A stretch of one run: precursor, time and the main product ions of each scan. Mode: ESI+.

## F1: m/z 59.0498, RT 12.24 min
m/z,Abundance
40.4953,10.1
40.7236,2.0
41.2789,1.4
59.0491,100.0

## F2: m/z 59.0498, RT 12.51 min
m/z,Abundance
41.0397,10.4
41.0810,1.2
43.0173,1.9
43.0540,19.4
43.0894,1.8
59.0492,100.0

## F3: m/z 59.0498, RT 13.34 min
m/z,Abundance
40.2402,2.0
40.4944,9.4
40.5095,3.9
41.0395,25.1
41.0803,2.2
41.7597,5.4
43.0157,18.9
43.0563,2.2
59.0490,100.0

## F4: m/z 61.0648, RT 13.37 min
m/z,Abundance
40.4944,100.0
40.5407,6.1
40.9924,6.6
41.0418,6.1
41.8627,4.1
43.0527,67.3
43.0845,9.6
44.0595,19.2

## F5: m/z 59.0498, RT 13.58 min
m/z,Abundance
40.4948,14.6
41.0379,16.5
41.0648,2.7
43.0153,5.5
43.0588,2.1
54.7063,1.0
59.0492,100.0

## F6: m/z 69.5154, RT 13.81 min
m/z,Abundance
40.4925,33.4
40.5205,4.0
42.0369,9.6
42.0646,6.1
43.0180,6.4
43.0571,17.3
43.1360,3.8
45.0306,19.1
46.8241,3.5
49.0025,100.0
49.0528,4.1
49.6300,3.8
49.9888,14.9
50.4367,6.6
55.0555,21.4
55.1108,4.4
55.7312,4.6

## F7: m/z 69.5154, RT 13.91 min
m/z,Abundance
41.0806,2.4
42.0351,21.8
42.0777,2.0
42.9803,2.7
43.0029,3.0
43.0497,8.3
45.0339,6.6
46.4354,3.8
49.0015,10.0
55.0539,100.0
55.1172,6.5
55.2388,2.9
55.4897,2.1
55.5558,4.4
56.0465,8.7

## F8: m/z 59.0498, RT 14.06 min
m/z,Abundance
40.4933,7.0
41.0416,15.9
41.0747,2.7
42.0480,3.0
43.0134,10.6
43.0535,8.0
59.0504,100.0

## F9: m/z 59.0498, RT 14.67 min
m/z,Abundance
41.0429,7.9
42.0352,14.2
43.0562,3.2
43.0801,1.4
44.0049,3.3
59.0490,100.0

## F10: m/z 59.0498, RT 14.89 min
m/z,Abundance
40.4963,4.1
41.0393,18.3
43.0625,1.8
59.0494,100.0

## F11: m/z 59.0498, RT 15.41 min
m/z,Abundance
41.0410,14.6
41.0688,1.7
43.0533,18.8
43.4784,3.3
44.0116,10.5
59.0500,100.0

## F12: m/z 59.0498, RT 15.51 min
m/z,Abundance
41.0417,11.5
42.0353,23.8
42.0904,1.1
44.0207,1.1
59.0493,100.0

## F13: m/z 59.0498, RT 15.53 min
m/z,Abundance
40.9273,1.1
40.9467,1.1
41.0392,10.0
41.0612,3.5
42.0382,8.7
42.0671,2.5
54.1644,1.2
59.0497,100.0

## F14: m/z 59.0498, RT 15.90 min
m/z,Abundance
40.4945,9.0
41.0402,35.6
42.0321,7.3
43.0537,7.8
52.6643,2.1
59.0505,100.0

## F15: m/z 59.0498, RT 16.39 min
m/z,Abundance
40.4945,15.6
40.5296,1.4
40.9866,16.4
41.0378,2.5
41.0685,1.0
59.0502,100.0

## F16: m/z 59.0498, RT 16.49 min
m/z,Abundance
40.4931,14.6
42.0290,3.1
43.4691,2.9
44.4717,2.2
47.6615,1.6
59.0487,100.0

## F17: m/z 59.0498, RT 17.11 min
m/z,Abundance
40.4952,17.2
41.0419,18.4
43.0192,7.0
59.0507,100.0

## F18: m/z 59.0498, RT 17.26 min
m/z,Abundance
41.0383,22.8
41.1003,1.3
42.0322,4.0
42.0697,1.0
43.0197,3.5
43.0543,10.4
59.0495,100.0

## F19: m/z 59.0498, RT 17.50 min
m/z,Abundance
40.4951,11.0
40.5251,1.2
41.0397,16.6
41.0676,2.1
42.0360,13.5
42.0745,2.2
42.4897,6.1
43.0176,4.1
43.0554,7.3
44.9057,1.1
59.0496,100.0

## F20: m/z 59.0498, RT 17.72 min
m/z,Abundance
40.4922,22.9
40.5493,1.5
41.7525,1.5
42.0361,3.7
43.0538,14.9
43.8462,2.6
45.6055,2.1
59.0495,100.0

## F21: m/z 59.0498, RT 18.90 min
m/z,Abundance
40.1153,1.6
40.4956,16.1
43.0182,1.4
59.0500,100.0

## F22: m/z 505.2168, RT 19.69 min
m/z,Abundance
118.0634,2.5
146.0588,9.5
159.0901,2.2
188.0693,100.0
188.1894,3.1
189.0721,10.5
205.0950,25.4
206.0983,3.0

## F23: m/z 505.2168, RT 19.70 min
m/z,Abundance
146.0583,7.8
188.0695,100.0
188.1920,3.6
189.0725,12.5
205.0960,27.8
206.1016,4.2

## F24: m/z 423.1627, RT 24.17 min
m/z,Abundance
109.0971,2.7
135.0754,2.8
151.0359,14.6
153.0879,2.2
165.0506,100.0
165.1659,3.8
166.0535,9.8
175.0320,2.2
181.0822,4.5
199.0887,3.2
331.1143,24.2
332.1157,5.5

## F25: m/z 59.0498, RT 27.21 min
m/z,Abundance
41.0372,15.1
41.0832,1.3
42.0354,2.3
43.0273,10.6
43.0561,9.1
59.0500,100.0

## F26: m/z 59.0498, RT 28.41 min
m/z,Abundance
40.1665,7.8
40.4923,18.2
41.0412,33.1
41.1211,2.4
41.9698,2.8
42.0364,1.3
43.0553,2.3
56.4850,1.4
59.0494,100.0

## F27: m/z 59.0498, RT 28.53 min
m/z,Abundance
40.4940,11.7
41.0396,13.1
43.0207,1.9
43.0548,2.5
43.2557,1.6
43.3761,1.9
48.5411,2.5
48.9983,4.5
59.0488,100.0

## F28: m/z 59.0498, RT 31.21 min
m/z,Abundance
40.6041,1.2
41.0370,1.9
41.4249,3.1
43.0548,11.2
43.0764,3.6
43.2296,1.2
43.2629,1.2
44.1388,2.2
57.1815,1.2
59.0494,100.0

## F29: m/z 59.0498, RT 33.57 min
m/z,Abundance
40.4552,3.8
41.0436,4.9
42.0322,8.0
42.8742,2.3
43.0160,29.7
43.0492,5.9
43.0638,4.4
59.0499,100.0

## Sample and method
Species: Fraxinus excelsior
MS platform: 6520 Q-TOF LC/MS (Agilent)
Study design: Untargeted leaf metabolomics of ash (Fraxinus excelsior) trees with low or high susceptibility to ash dieback caused by Hymenoscyphus fraxineus. Five tolerant and five susceptible genotypes were each sampled in triplicate to find discriminating features such as iridoid glycosides.
This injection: material: leaf; extract: 80% methanol; health: low susceptibility to ash dieback (tolerant); genotype: tree genotype A
Title: MetaboLights MTBLS372 - GNPS Metabolomic profiling of Fraxinus excelsior genotypes tolerant or susceptible to ash dieback disease reveals changes in iridoid glycosides
